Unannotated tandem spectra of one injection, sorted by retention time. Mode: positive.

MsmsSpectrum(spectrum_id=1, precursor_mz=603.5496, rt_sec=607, peak_list={
    603.5480: 100,
    601.4280: 10,
    601.3925: 10,
    601.4836: 10,
    327.0824: 7,
    183.0130: 7,
    434.2370: 7,
    253.1029: 6,
    339.1196: 6,
    157.0973: 6,
    534.3038: 6,
    601.2197: 6,
    486.1145: 6,
    555.9496: 6,
    601.5314: 6,
    101.0961: 6,
    224.1020: 6,
    239.1073: 6
})

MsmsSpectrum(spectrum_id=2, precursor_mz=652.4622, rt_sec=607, peak_list={
    652.4615: 100,
    173.0706: 15,
    650.4914: 15,
    650.4525: 13,
    253.8453: 12,
    486.3214: 12,
    649.2087: 12,
    628.4245: 12,
    650.5574: 12,
    616.4590: 10,
    649.4537: 10,
    465.2942: 10,
    614.8683: 9,
    311.2954: 9,
    112.9967: 8,
    361.1592: 7,
    487.3208: 7,
    492.8990: 7
})

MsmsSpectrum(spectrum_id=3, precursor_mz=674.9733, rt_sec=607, peak_list={
    674.9825: 100,
    673.4489: 21,
    101.0642: 19,
    672.3569: 16,
    281.1891: 15,
    429.2713: 14,
    627.4379: 13,
    221.1155: 13,
    253.1995: 11,
    360.7307: 11,
    438.8008: 11,
    629.0264: 11,
    673.0086: 11,
    365.0782: 11,
    380.0844: 11,
    320.0116: 10,
    487.3367: 10,
    389.0018: 10
})

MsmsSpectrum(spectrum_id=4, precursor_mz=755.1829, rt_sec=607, peak_list={
    755.1813: 100,
    752.7256: 20,
    99.0832: 12,
    729.0215: 12,
    753.0618: 12,
    203.1052: 11,
    691.9106: 11,
    272.8311: 10,
    303.0975: 10,
    710.7179: 10,
    119.0701: 9,
    265.1494: 9,
    422.2769: 9,
    563.3954: 9,
    753.4866: 9,
    539.2997: 9,
    751.0346: 9,
    751.3866: 9
})

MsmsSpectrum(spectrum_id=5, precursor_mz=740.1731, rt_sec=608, peak_list={
    740.1706: 100,
    737.5032: 31,
    718.4788: 23,
    737.1794: 20,
    380.2722: 19,
    306.1680: 17,
    738.5222: 16,
    364.2603: 15,
    680.4548: 15,
    736.5677: 14,
    156.9463: 13,
    378.9246: 13,
    500.6793: 12,
    567.8707: 12,
    736.6125: 12,
    221.1476: 12,
    667.2327: 12,
    186.1303: 11
})

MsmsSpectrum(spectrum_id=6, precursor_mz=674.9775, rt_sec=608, peak_list={
    674.9760: 100,
    671.9860: 31,
    672.9976: 18,
    672.4735: 17,
    181.0850: 17,
    177.1161: 15,
    366.2372: 14,
    286.2017: 13,
    233.1800: 13,
    659.1982: 13,
    671.3640: 11,
    672.7931: 10,
    612.9240: 10,
    95.0866: 10,
    385.1955: 10,
    409.2708: 10,
    272.0605: 9,
    308.1991: 9
})

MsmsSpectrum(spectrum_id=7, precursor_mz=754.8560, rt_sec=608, peak_list={
    754.8488: 100,
    719.4928: 16,
    738.7727: 10,
    752.5497: 9,
    746.2995: 9,
    586.1972: 9,
    753.1775: 9,
    408.9350: 9,
    751.5394: 8,
    291.1959: 8,
    711.0046: 8,
    254.9981: 8,
    692.6890: 8,
    241.9986: 7,
    733.5001: 7,
    735.7475: 7,
    131.9836: 7,
    179.0126: 7
})

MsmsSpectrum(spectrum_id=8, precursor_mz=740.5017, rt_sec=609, peak_list={
    740.5013: 100,
    738.5173: 29,
    509.3294: 25,
    575.0095: 19,
    328.8883: 18,
    492.3249: 18,
    738.8334: 17,
    352.2444: 16,
    306.7236: 16,
    589.6888: 15,
    573.3409: 15,
    733.5277: 15,
    117.0944: 14,
    227.8139: 14,
    320.8788: 14,
    303.2204: 14,
    320.7668: 14,
    540.0822: 14
})

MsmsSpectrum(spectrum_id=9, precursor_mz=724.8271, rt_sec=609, peak_list={
    685.4351: 100,
    686.4362: 34,
    724.8372: 30,
    722.7260: 10,
    721.5051: 9,
    663.4651: 9,
    721.4436: 9,
    175.1335: 8,
    685.4945: 8,
    169.0489: 6,
    215.1480: 6,
    336.1174: 6,
    395.3669: 6,
    686.5150: 6,
    402.7563: 6,
    316.8690: 6,
    365.1546: 6,
    441.3170: 6
})

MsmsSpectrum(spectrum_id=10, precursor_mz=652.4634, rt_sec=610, peak_list={
    652.4666: 100,
    650.8146: 13,
    649.3513: 13,
    650.2733: 12,
    432.2738: 11,
    173.1301: 11,
    133.0820: 10,
    575.0628: 10,
    142.0973: 10,
    319.0841: 10,
    648.7585: 10,
    477.2557: 9,
    487.1971: 9,
    617.2874: 9,
    173.0749: 9,
    606.0734: 9,
    650.3942: 9,
    207.0087: 9
})

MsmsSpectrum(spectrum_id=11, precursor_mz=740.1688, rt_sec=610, peak_list={
    740.1706: 100,
    643.0808: 6,
    723.4821: 6,
    737.5034: 6,
    577.8517: 6,
    738.4943: 6,
    320.8854: 6,
    738.5344: 6,
    244.1685: 6,
    365.7777: 6,
    737.2160: 6,
    684.7860: 5,
    733.5125: 5,
    183.1231: 5,
    264.1769: 5,
    408.2650: 5,
    581.0574: 5,
    401.2707: 5
})

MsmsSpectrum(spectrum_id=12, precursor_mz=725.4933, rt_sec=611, peak_list={
    685.4384: 100,
    725.5028: 47,
    686.4418: 34,
    166.1253: 15,
    161.8533: 12,
    687.4550: 12,
    695.4319: 12,
    719.4824: 11,
    698.9628: 11,
    341.1707: 10,
    663.5417: 10,
    721.8586: 10,
    722.8034: 10,
    722.9931: 10,
    687.4182: 10,
    688.4377: 10,
    723.9722: 10,
    706.9931: 9
})

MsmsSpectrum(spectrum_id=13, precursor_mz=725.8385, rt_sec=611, peak_list={
    725.8286: 100,
    685.4323: 91,
    686.4382: 44,
    687.4586: 29,
    723.5032: 18,
    217.1027: 12,
    673.4229: 12,
    706.1458: 12,
    206.1398: 11,
    670.4714: 11,
    467.3038: 10,
    138.1120: 10,
    722.9608: 10,
    723.7452: 10,
    247.8326: 10,
    431.2609: 10,
    291.1775: 9,
    718.2631: 9
})

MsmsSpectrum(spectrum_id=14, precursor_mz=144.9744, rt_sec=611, peak_list={
    121.9650: 100,
    131.9616: 54,
    123.9657: 4
})

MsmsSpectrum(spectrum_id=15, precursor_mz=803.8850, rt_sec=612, peak_list={
    803.8802: 100,
    563.3683: 30,
    799.6291: 28,
    431.2762: 25,
    491.0082: 24,
    387.2407: 23,
    752.0913: 22,
    524.8235: 22,
    255.1246: 21,
    253.1084: 19,
    383.2716: 19,
    727.9808: 19,
    761.0361: 19,
    770.0177: 19,
    305.1464: 18,
    725.4930: 18,
    801.5192: 18,
    679.4726: 17
})

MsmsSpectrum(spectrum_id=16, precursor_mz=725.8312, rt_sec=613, peak_list={
    725.8340: 100,
    685.4363: 89,
    686.4376: 20,
    723.9946: 16,
    233.1768: 16,
    723.5184: 15,
    724.2473: 14,
    228.8225: 13,
    215.1559: 12,
    108.0873: 12,
    487.3210: 11,
    724.1850: 11,
    186.1254: 10,
    379.2559: 10,
    722.5103: 8,
    711.4689: 8,
    360.8942: 8,
    409.2680: 8
})

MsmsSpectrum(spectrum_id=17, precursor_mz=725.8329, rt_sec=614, peak_list={
    725.8311: 100,
    685.4359: 56,
    686.4424: 39,
    724.1773: 21,
    175.1310: 17,
    723.5167: 15,
    389.2543: 14,
    723.1028: 14,
    723.8363: 13,
    267.8449: 12,
    117.0938: 11,
    722.8201: 11,
    325.2180: 11,
    719.6161: 11,
    724.2903: 11,
    466.9896: 10,
    516.8422: 10,
    283.1077: 10
})

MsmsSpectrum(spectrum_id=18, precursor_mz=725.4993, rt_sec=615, peak_list={
    725.4954: 100,
    685.4396: 29,
    686.4341: 13,
    380.2539: 13,
    722.4841: 10,
    687.4306: 8,
    595.6484: 8,
    108.0866: 7,
    409.7556: 7,
    383.2522: 7,
    662.1906: 6,
    723.4835: 6,
    387.1879: 6,
    492.9911: 6,
    277.1728: 6,
    139.1133: 5,
    722.5663: 5,
    179.0720: 5
})

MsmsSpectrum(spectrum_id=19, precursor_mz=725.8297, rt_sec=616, peak_list={
    725.8296: 100,
    685.4350: 27,
    686.4368: 25,
    724.1732: 10,
    248.1721: 8,
    467.3178: 7,
    505.3329: 7,
    722.5172: 7,
    117.0923: 6,
    344.8981: 6,
    680.4524: 6,
    686.3865: 5,
    621.4323: 5,
    721.2892: 5,
    659.5096: 5,
    283.2562: 5,
    545.5210: 5,
    671.7244: 5
})

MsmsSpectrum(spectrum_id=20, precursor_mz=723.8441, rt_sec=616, peak_list={
    685.4329: 100,
    686.4510: 29,
    721.3317: 26,
    720.5242: 24,
    721.4825: 22,
    705.7877: 20,
    721.1577: 18,
    663.4666: 18,
    402.9444: 17,
    521.5438: 17,
    286.8584: 17,
    87.0920: 16,
    720.8105: 16,
    665.3573: 15,
    335.2702: 15,
    231.0558: 14,
    669.4641: 14,
    100.0846: 14
})

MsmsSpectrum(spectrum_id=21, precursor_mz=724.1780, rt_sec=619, peak_list={
    685.4355: 100,
    306.2039: 27,
    721.4966: 24,
    720.7991: 21,
    223.1077: 20,
    686.4368: 18,
    722.5040: 18,
    286.8531: 17,
    602.4009: 17,
    706.9689: 16,
    720.4871: 16,
    251.1990: 15,
    640.4730: 15,
    380.7503: 15,
    721.1565: 15,
    680.9943: 14,
    544.3764: 14,
    661.4313: 14
})

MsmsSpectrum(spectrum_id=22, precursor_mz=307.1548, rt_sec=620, peak_list={
    305.1580: 100,
    80.9462: 7,
    82.9437: 4,
    167.9935: 3,
    263.1774: 3,
    305.0903: 3,
    165.0922: 3,
    305.0583: 3
})

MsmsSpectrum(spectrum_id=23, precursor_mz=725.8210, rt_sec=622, peak_list={
    725.8313: 100,
    686.4352: 21,
    685.4301: 18,
    723.6939: 10,
    723.0974: 9,
    722.4819: 7,
    310.1225: 6,
    394.7634: 6,
    157.1216: 5,
    115.0737: 5,
    536.9283: 5,
    137.1263: 5,
    227.0403: 5,
    305.8727: 5,
    187.0487: 5,
    297.1951: 5,
    684.6443: 5,
    363.8940: 5
})

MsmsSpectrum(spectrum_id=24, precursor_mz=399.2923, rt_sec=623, peak_list={
    378.0036: 100,
    367.9998: 30,
    387.0102: 29,
    397.2677: 22,
    337.1605: 21,
    368.9881: 19,
    367.0272: 14,
    146.0849: 13,
    217.1009: 12,
    397.3348: 12,
    345.9974: 12,
    343.2151: 11,
    368.9545: 11,
    283.1096: 10,
    285.0792: 10,
    96.9214: 10,
    117.9605: 10,
    356.9609: 10
})

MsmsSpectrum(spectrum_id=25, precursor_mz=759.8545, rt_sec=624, peak_list={
    759.8513: 100,
    757.5189: 32,
    757.6163: 13,
    757.8444: 12,
    293.1859: 11,
    757.1873: 11,
    186.1274: 10,
    467.0523: 10,
    757.1251: 10,
    325.2174: 10,
    722.9839: 10,
    758.2136: 10,
    108.0870: 10,
    231.1651: 10,
    269.1380: 10,
    360.7407: 10,
    727.2966: 10,
    161.1201: 9
})

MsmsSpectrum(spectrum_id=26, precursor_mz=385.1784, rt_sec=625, peak_list={
    351.2224: 100,
    383.2422: 87,
    191.8666: 75,
    383.2890: 75,
    291.9802: 65,
    187.0001: 63,
    363.1920: 63,
    217.0815: 57,
    237.1095: 55,
    361.9806: 55,
    177.0445: 52,
    80.9473: 47,
    223.0936: 45,
    287.1248: 45,
    255.1045: 43,
    326.1255: 43,
    345.0443: 43,
    383.3976: 43
})

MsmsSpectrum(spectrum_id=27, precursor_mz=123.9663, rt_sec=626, peak_list={
    83.0579: 100,
    84.0543: 94
})

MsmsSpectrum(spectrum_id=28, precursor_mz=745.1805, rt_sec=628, peak_list={
    745.1768: 100,
    743.2230: 13,
    742.7445: 12,
    743.0045: 12,
    737.4933: 11,
    175.1340: 11,
    263.0001: 11,
    658.4279: 11,
    215.1368: 10,
    106.9669: 10,
    532.3501: 10,
    376.2626: 10,
    689.1533: 10,
    723.0129: 10,
    253.1851: 9,
    743.3572: 9,
    124.0457: 9,
    644.0886: 9
})

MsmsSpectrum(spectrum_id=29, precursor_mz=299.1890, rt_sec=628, peak_list={
    299.1850: 100,
    254.2549: 9,
    253.1838: 7,
    281.2012: 7,
    282.2798: 7,
    211.0589: 6,
    283.1680: 6,
    244.0800: 6,
    207.1777: 5
})

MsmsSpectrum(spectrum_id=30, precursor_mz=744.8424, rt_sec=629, peak_list={
    744.8470: 100,
    743.0212: 30,
    742.7173: 24,
    743.2549: 22,
    741.0034: 15,
    720.5109: 15,
    742.7690: 14,
    81.0301: 13,
    205.1225: 13,
    211.0984: 13,
    503.1203: 13,
    726.4460: 13,
    256.9702: 13,
    418.8236: 13,
    726.1636: 13,
    186.1272: 12,
    401.2367: 12,
    603.4073: 12
})

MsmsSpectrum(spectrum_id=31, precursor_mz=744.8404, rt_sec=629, peak_list={
    744.8403: 100,
    743.0081: 26,
    743.2455: 23,
    742.8485: 21,
    197.0861: 13,
    740.9866: 13,
    575.0083: 11,
    196.1367: 11,
    722.7872: 10,
    743.1732: 10,
    213.1202: 10,
    336.9836: 10,
    739.2050: 10,
    230.0867: 9,
    636.0183: 9,
    725.4917: 9,
    326.8898: 9,
    186.1241: 9
})

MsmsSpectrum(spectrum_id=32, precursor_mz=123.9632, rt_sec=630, peak_list={
    123.9637: 100,
    84.0575: 30,
    83.0596: 26
})

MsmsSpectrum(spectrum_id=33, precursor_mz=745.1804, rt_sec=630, peak_list={
    745.1779: 100,
    743.5117: 12,
    742.4993: 11,
    725.8197: 11,
    743.1968: 10,
    286.7143: 10,
    383.2926: 9,
    557.3862: 9,
    181.0849: 9,
    244.1700: 9,
    742.9953: 9,
    117.0906: 8,
    700.7043: 8,
    218.9278: 8,
    461.0404: 8,
    735.7971: 8,
    193.0859: 8,
    315.8633: 8
})

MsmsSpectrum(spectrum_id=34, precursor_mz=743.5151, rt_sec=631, peak_list={
    743.5131: 100,
    305.8773: 47,
    211.0958: 37,
    173.0760: 35,
    741.3624: 33,
    301.1974: 31,
    740.7809: 29,
    487.3297: 27,
    443.2109: 25,
    181.0478: 24,
    298.8617: 24,
    310.1260: 24,
    213.1077: 23,
    663.1422: 23,
    445.3670: 22,
    553.3682: 22,
    583.2922: 22,
    101.0957: 21
})
